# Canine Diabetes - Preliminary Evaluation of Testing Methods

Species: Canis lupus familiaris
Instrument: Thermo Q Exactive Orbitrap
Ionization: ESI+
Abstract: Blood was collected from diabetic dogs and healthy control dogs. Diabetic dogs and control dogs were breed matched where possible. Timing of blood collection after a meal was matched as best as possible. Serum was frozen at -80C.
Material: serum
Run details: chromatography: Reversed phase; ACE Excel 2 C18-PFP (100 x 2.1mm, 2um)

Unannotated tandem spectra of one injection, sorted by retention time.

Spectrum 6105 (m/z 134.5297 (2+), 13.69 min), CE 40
{"peak_mz": [90.0008, 91.0007, 99.0059, 100.0057, 101.5085, 102.5085, 108.0114, 109.0110, 110.5142, 119.9572, 120.9649, 121.9570, 137.9672, 139.9672],
 "rel": [59, 38, 100, 62, 32, 17, 17, 10, 18, 22, 9, 10, 16, 8]}

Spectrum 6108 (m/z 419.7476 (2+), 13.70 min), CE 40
{"peak_mz": [71.0728, 71.0859, 86.0966, 124.9997, 151.2181, 154.9986, 163.0161, 175.2841, 184.0734, 359.1698, 395.2169, 478.3272, 479.3303, 694.1817],
 "rel": [10, 8, 100, 34, 8, 9, 12, 8, 38, 10, 9, 63, 14, 8]}

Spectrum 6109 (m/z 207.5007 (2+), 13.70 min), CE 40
{"peak_mz": [68.9427, 84.9598, 102.9704, 115.9639, 120.9808, 143.9967],
 "rel": [9, 100, 18, 7, 7, 11]}

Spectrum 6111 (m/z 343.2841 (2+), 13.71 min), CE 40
{"peak_mz": [54.6192, 65.7862, 82.0649, 86.0966, 92.0835, 124.9997, 181.7959, 184.0730, 220.2391, 248.9683, 264.2692, 265.2744, 485.6613, 494.7258],
 "rel": [9, 9, 20, 63, 16, 52, 10, 100, 9, 11, 65, 15, 11, 10]}

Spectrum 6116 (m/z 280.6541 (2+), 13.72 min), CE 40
{"peak_mz": [55.0543, 55.7984, 56.9651, 69.0698, 71.0856, 81.0704, 83.0856, 86.0966, 97.1011, 104.1071, 109.1019, 138.5289, 184.0733, 243.1338],
 "rel": [21, 19, 34, 42, 29, 20, 37, 21, 24, 80, 19, 100, 38, 23]}

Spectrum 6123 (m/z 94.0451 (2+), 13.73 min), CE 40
{"peak_mz": [54.0341, 59.5213, 68.5265, 71.0292, 71.5299, 80.0344, 80.5349, 82.5368, 92.0761, 96.0444],
 "rel": [6, 13, 18, 100, 12, 40, 5, 16, 12, 5]}

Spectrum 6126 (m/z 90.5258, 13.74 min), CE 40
{"peak_mz": [63.1616, 65.2014, 85.9239, 88.1502],
 "rel": [96, 100, 98, 93]}

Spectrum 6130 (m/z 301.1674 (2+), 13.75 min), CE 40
{"peak_mz": [56.9651, 86.0965, 104.1069, 124.9997, 129.5242, 131.0014, 138.5295, 149.0125, 157.5377, 166.5426, 184.0732, 280.6543, 281.1560, 289.6587],
 "rel": [46, 44, 55, 19, 21, 31, 100, 23, 51, 33, 56, 46, 19, 36]}

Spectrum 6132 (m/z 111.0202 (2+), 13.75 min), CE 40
{"peak_mz": [77.9987, 87.0040, 88.0042, 88.5029, 89.0021, 92.0826, 97.0096, 98.0072, 106.0147, 113.9635, 115.9641, 116.9718, 117.9595, 133.9745],
 "rel": [6, 44, 75, 7, 19, 9, 100, 30, 20, 7, 33, 9, 7, 16]}

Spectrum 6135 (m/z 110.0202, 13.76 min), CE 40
{"peak_mz": [71.9402, 74.9977, 87.0040, 88.0044, 96.0093, 97.0095, 98.0137, 106.0152],
 "rel": [5, 11, 100, 31, 30, 39, 4, 5]}

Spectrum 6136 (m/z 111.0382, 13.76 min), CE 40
{"peak_mz": [87.0041, 88.0041, 89.0022, 96.0092, 97.0096, 98.0070, 106.0147],
 "rel": [26, 58, 12, 6, 100, 19, 22]}

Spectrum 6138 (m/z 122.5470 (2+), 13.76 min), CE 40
{"peak_mz": [56.9651, 58.5048, 67.5100, 70.0126, 76.5151, 79.0179, 85.5204, 88.0232, 88.5249, 90.5259, 97.0286, 99.5310],
 "rel": [69, 8, 34, 7, 36, 67, 5, 100, 5, 10, 11, 14]}

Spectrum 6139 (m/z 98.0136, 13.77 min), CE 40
{"peak_mz": [56.0498, 57.0451, 57.0532],
 "rel": [100, 13, 8]}

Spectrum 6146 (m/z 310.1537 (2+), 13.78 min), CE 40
{"peak_mz": [55.0547, 57.0701, 67.0543, 69.0699, 81.0699, 83.0856, 86.0964, 95.0856, 102.0912, 104.1068, 124.9997, 184.0732, 189.0051, 240.0998],
 "rel": [40, 25, 33, 39, 30, 23, 100, 26, 25, 71, 50, 62, 25, 88]}

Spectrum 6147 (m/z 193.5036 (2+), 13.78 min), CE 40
{"peak_mz": [50.0648, 84.9378, 92.0836, 100.7077, 102.9484, 107.0488, 120.9586, 125.9639, 135.0441, 143.9745, 155.9741, 163.0509, 177.3029, 178.9911],
 "rel": [11, 26, 12, 10, 81, 12, 17, 75, 91, 75, 100, 13, 11, 24]}

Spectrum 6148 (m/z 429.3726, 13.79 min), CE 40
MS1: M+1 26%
{"peak_mz": [57.0700, 86.0964, 165.0910, 412.9421, 429.3713],
 "rel": [39, 53, 100, 23, 28]}

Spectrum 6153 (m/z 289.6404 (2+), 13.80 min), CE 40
{"peak_mz": [50.9824, 56.0836, 70.4706, 73.7883, 79.4764, 88.4040, 92.0772, 97.2252, 99.1305, 106.5274, 124.0869, 132.3945, 201.4337, 388.6049],
 "rel": [40, 47, 46, 46, 41, 45, 56, 44, 50, 48, 100, 49, 49, 49]}

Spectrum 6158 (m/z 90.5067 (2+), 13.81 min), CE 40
{"peak_mz": [50.1294, 51.1258, 51.2862, 66.2428, 68.3653, 80.7090, 160.1728],
 "rel": [86, 90, 100, 100, 84, 91, 95]}

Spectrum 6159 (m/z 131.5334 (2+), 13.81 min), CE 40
{"peak_mz": [87.0040, 88.0043, 89.0021, 97.0095, 98.0072, 99.5121, 100.5100, 106.0146, 108.5174, 115.9638, 116.9722, 117.9593, 133.9745, 138.9797],
 "rel": [5, 57, 13, 100, 25, 21, 5, 13, 12, 19, 8, 4, 13, 4]}

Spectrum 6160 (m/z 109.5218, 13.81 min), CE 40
{"peak_mz": [71.9405, 72.9372, 74.9977, 77.9988, 84.0028, 86.0066, 87.0039, 90.9480, 96.0092, 98.0138],
 "rel": [5, 6, 13, 6, 10, 4, 100, 4, 27, 5]}

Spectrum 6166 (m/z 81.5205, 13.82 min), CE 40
{"peak_mz": [54.0342],
 "rel": [100]}

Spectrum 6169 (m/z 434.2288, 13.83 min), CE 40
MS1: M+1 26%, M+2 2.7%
{"peak_mz": [59.0315, 61.0107, 62.9899, 73.0467, 75.0263, 77.0416, 79.0210, 86.0966, 91.0574, 93.0366, 95.0161, 100.0576, 105.0732, 411.2130],
 "rel": [23, 28, 6, 10, 28, 100, 36, 13, 67, 80, 9, 10, 5, 25]}

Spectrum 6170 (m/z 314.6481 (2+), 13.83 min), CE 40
{"peak_mz": [60.0812, 67.0544, 81.0701, 86.0966, 91.0544, 92.0834, 95.0857, 104.1071, 124.9998, 140.9841, 155.0006, 167.0014, 184.0731, 240.0971],
 "rel": [10, 10, 15, 100, 12, 13, 12, 100, 37, 13, 12, 17, 97, 11]}

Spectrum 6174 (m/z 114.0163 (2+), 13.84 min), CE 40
{"peak_mz": [71.0291, 74.0601, 80.0345, 82.5370, 90.0006, 91.0006, 99.0060, 100.0058, 108.0112, 109.0113, 119.9573, 121.9572, 121.9661, 123.9644],
 "rel": [100, 7, 63, 25, 28, 26, 43, 34, 7, 6, 12, 6, 25, 7]}

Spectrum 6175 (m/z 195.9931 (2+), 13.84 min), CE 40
{"peak_mz": [51.9403, 67.9350, 68.9429, 72.9375, 95.0493, 102.9482, 103.9561, 125.9643, 126.9720, 143.9747, 149.9618, 155.9744, 167.9721, 178.9912],
 "rel": [54, 35, 43, 35, 68, 60, 39, 53, 38, 35, 73, 100, 42, 37]}

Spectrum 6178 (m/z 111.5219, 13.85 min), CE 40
{"peak_mz": [88.0043, 89.0021, 97.0094, 98.0070, 106.0151, 107.0121],
 "rel": [40, 31, 100, 42, 8, 5]}

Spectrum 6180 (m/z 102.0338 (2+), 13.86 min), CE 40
{"peak_mz": [56.9651, 59.0606, 60.0448, 61.0399, 61.0479, 76.5151],
 "rel": [7, 23, 100, 12, 5, 4]}

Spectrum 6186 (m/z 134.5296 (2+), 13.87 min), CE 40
{"peak_mz": [90.0008, 91.0006, 99.0059, 100.0057, 101.5086, 102.5085, 108.0114, 109.0110, 110.5138, 111.5141, 119.9572, 121.9570, 137.9672, 139.9667],
 "rel": [49, 27, 100, 59, 22, 14, 15, 10, 15, 10, 16, 9, 18, 9]}

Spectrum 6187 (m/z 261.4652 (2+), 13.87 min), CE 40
{"peak_mz": [53.5731, 80.7188, 83.7212, 92.0763, 95.4062, 101.2428, 101.5858, 105.5569, 155.9750, 166.4308, 166.7869, 213.6747, 302.6463, 435.0857],
 "rel": [50, 57, 54, 100, 50, 50, 52, 54, 85, 65, 51, 51, 57, 55]}

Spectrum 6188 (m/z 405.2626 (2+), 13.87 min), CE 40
{"peak_mz": [71.0728, 86.0968, 86.1013, 124.9996, 162.6695, 172.4405, 184.0731, 223.0652, 225.0399, 227.0409, 264.5658, 478.3273, 547.4732, 582.2729],
 "rel": [12, 100, 14, 35, 11, 11, 44, 12, 11, 20, 12, 17, 13, 15]}

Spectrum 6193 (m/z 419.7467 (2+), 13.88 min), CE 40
{"peak_mz": [67.0546, 71.0729, 86.0965, 124.9998, 131.0007, 140.9842, 157.0159, 163.0152, 174.9905, 184.0735, 208.9685, 359.1673, 478.3293, 502.3317],
 "rel": [8, 23, 100, 33, 10, 9, 8, 13, 9, 36, 7, 8, 46, 8]}

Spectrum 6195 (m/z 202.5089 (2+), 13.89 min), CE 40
{"peak_mz": [56.2723, 58.8192, 63.3302, 67.0620, 68.7492, 96.8905, 125.9642, 127.3583, 142.6670, 143.9747, 155.9747, 181.3304, 192.5361],
 "rel": [73, 78, 70, 84, 80, 100, 83, 83, 75, 97, 96, 96, 95]}

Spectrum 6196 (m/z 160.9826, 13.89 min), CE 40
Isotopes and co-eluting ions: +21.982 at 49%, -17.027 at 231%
{"peak_mz": [68.5265, 134.5203],
 "rel": [100, 98]}

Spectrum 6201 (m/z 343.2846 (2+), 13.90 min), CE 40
{"peak_mz": [60.0810, 74.5331, 82.0651, 82.8213, 86.0964, 95.0849, 124.9997, 184.0733, 192.4690, 242.3743, 264.2693, 265.2711, 341.2360, 549.1821],
 "rel": [7, 6, 29, 7, 47, 7, 34, 100, 6, 7, 31, 9, 6, 6]}

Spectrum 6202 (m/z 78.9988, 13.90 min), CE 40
{"peak_mz": [52.0185, 53.4476, 60.0447, 61.1450, 64.7648],
 "rel": [100, 8, 18, 8, 7]}

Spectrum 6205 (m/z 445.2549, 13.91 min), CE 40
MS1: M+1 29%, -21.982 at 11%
{"peak_mz": [57.0702, 70.9706, 91.0576, 236.1535, 271.8897, 304.0296, 347.3746, 371.0560, 445.2561],
 "rel": [7, 7, 15, 7, 8, 8, 7, 7, 100]}

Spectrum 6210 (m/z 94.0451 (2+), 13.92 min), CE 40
{"peak_mz": [54.0342, 59.5213, 62.0240, 68.5265, 71.0292, 71.5299, 80.0344, 80.5349, 82.5372, 89.0396, 91.5425, 178.3511],
 "rel": [7, 16, 4, 15, 100, 8, 53, 4, 8, 4, 4, 4]}

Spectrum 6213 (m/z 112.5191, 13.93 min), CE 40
{"peak_mz": [59.9304, 89.0019, 90.0005, 98.0073, 98.0820, 99.0059, 107.0128],
 "rel": [6, 57, 11, 100, 5, 12, 11]}

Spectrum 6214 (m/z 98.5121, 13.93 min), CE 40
{"peak_mz": [56.0499, 57.0451, 57.0532],
 "rel": [31, 100, 20]}

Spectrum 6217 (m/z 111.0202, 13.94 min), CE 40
{"peak_mz": [57.9348, 72.9372, 87.0041, 88.0041, 89.0021, 96.0095, 96.9886, 97.0096, 98.0073, 106.0147],
 "rel": [4, 6, 34, 58, 19, 5, 4, 100, 21, 17]}

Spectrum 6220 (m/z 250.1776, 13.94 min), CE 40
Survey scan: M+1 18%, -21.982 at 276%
{"peak_mz": [66.0986, 69.0697, 114.9793, 120.1602, 161.1171, 203.8800, 235.8988, 250.1779],
 "rel": [37, 51, 40, 51, 38, 50, 45, 100]}

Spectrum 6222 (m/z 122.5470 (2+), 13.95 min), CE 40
{"peak_mz": [56.9650, 58.5047, 67.5100, 70.0124, 76.5152, 79.0179, 85.5205, 88.0231, 90.5259, 97.0285, 99.5309],
 "rel": [74, 7, 32, 6, 34, 71, 6, 100, 11, 11, 16]}

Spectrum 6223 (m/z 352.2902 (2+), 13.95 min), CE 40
{"peak_mz": [60.0812, 67.1509, 82.0654, 86.0964, 124.9999, 148.0868, 184.0733, 230.1392, 262.2540, 264.2679, 334.7953, 436.4965, 509.8074, 630.7229],
 "rel": [8, 7, 15, 40, 29, 29, 100, 41, 10, 30, 7, 8, 8, 8]}

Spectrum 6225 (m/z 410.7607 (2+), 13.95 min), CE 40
{"peak_mz": [57.0700, 68.8122, 71.0853, 86.0965, 124.9996, 125.8650, 163.0159, 229.7414, 283.7239, 337.2056, 343.1935, 344.1963, 387.9433, 478.3263],
 "rel": [23, 14, 15, 97, 19, 13, 14, 14, 15, 17, 100, 16, 13, 75]}

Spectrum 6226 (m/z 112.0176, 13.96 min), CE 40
{"peak_mz": [61.9361, 88.0041, 89.0020, 89.9030, 97.0094, 98.0070],
 "rel": [9, 53, 46, 8, 100, 68]}

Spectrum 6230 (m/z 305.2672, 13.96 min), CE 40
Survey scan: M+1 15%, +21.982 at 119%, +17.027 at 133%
{"peak_mz": [54.9436, 57.0702, 78.8976, 80.9719, 251.9835],
 "rel": [59, 100, 64, 62, 62]}

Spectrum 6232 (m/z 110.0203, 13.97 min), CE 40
{"peak_mz": [74.9976, 84.0028, 87.0040, 88.0042, 96.0095, 97.0096, 106.0150],
 "rel": [18, 15, 100, 38, 18, 56, 6]}

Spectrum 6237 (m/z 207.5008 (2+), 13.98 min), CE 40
{"peak_mz": [56.9651, 84.9597, 102.9704, 115.9639, 120.9808, 133.9744, 143.9968, 155.9749],
 "rel": [9, 100, 28, 12, 8, 4, 17, 11]}

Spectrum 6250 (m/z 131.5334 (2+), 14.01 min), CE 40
{"peak_mz": [88.0041, 89.0018, 97.0096, 97.5115, 98.0072, 99.5121, 100.5100, 106.0146, 108.5174, 115.9638, 116.9719, 117.9595, 133.9744],
 "rel": [58, 13, 100, 4, 25, 22, 6, 14, 13, 20, 8, 4, 13]}

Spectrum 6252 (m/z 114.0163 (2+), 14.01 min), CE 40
{"peak_mz": [71.0292, 74.0601, 80.0344, 82.5369, 90.0005, 91.0007, 99.0061, 100.0061, 108.0115, 119.9573, 121.9567, 121.9661, 123.9642, 137.9675],
 "rel": [100, 8, 50, 23, 45, 22, 48, 35, 8, 23, 10, 20, 11, 9]}

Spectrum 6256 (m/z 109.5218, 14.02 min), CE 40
{"peak_mz": [71.9405, 72.9371, 74.9977, 77.9989, 84.0030, 86.0065, 87.0039, 96.0094, 98.0136],
 "rel": [5, 7, 13, 5, 8, 6, 100, 24, 7]}

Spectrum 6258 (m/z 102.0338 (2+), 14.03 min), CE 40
{"peak_mz": [56.9651, 59.0607, 60.0448, 61.0399],
 "rel": [5, 23, 100, 10]}

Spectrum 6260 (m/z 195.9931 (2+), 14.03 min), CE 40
{"peak_mz": [51.9403, 67.9350, 68.9429, 84.9377, 95.0491, 102.9480, 103.9558, 113.9639, 125.9640, 143.9748, 149.9620, 155.9747, 167.9729, 178.9910],
 "rel": [46, 28, 34, 23, 46, 54, 24, 27, 60, 49, 48, 100, 33, 25]}

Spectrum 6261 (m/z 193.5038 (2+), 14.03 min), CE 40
{"peak_mz": [58.0653, 61.4836, 67.9347, 84.9375, 85.8520, 92.0835, 102.9479, 125.9639, 135.0439, 143.9747, 155.9744, 178.9912, 247.5484],
 "rel": [12, 10, 9, 17, 10, 30, 58, 87, 76, 65, 100, 16, 11]}

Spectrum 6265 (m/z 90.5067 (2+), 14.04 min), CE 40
{"peak_mz": [58.3022, 58.3801, 76.9009, 121.3229, 157.2075, 165.6506, 171.9668],
 "rel": [69, 70, 73, 77, 77, 74, 100]}

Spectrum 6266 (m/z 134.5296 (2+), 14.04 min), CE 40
{"peak_mz": [90.0007, 91.0006, 99.0059, 99.5077, 100.0057, 101.5085, 102.5084, 108.0115, 110.5137, 119.9573, 120.9654, 121.9571, 137.9672, 139.9673],
 "rel": [58, 38, 100, 9, 64, 28, 15, 17, 9, 20, 9, 12, 15, 10]}

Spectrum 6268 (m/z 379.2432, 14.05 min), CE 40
{"peak_mz": [55.1868, 56.8564, 84.4473, 99.5531, 122.8815, 184.0724],
 "rel": [59, 74, 72, 68, 64, 100]}

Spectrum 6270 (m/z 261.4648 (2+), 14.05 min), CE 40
{"peak_mz": [52.8656, 56.1298, 57.0704, 58.3693, 89.2767, 113.9479, 116.5990, 124.0454, 125.9732, 155.9742, 272.5732, 274.2521, 284.9022, 384.1016],
 "rel": [28, 28, 33, 26, 27, 27, 30, 28, 27, 100, 30, 29, 33, 27]}

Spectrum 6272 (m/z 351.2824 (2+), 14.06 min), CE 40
{"peak_mz": [55.0546, 60.0810, 82.0651, 86.0963, 124.9996, 145.5741, 154.9024, 184.0731, 204.9167, 262.2523, 264.2679, 278.5874, 433.8707, 513.9888],
 "rel": [9, 8, 12, 58, 14, 7, 7, 100, 8, 28, 10, 7, 9, 9]}

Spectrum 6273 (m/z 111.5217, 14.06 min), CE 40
{"peak_mz": [88.0041, 89.0018, 97.0096, 98.0070, 106.0155],
 "rel": [75, 30, 100, 54, 6]}
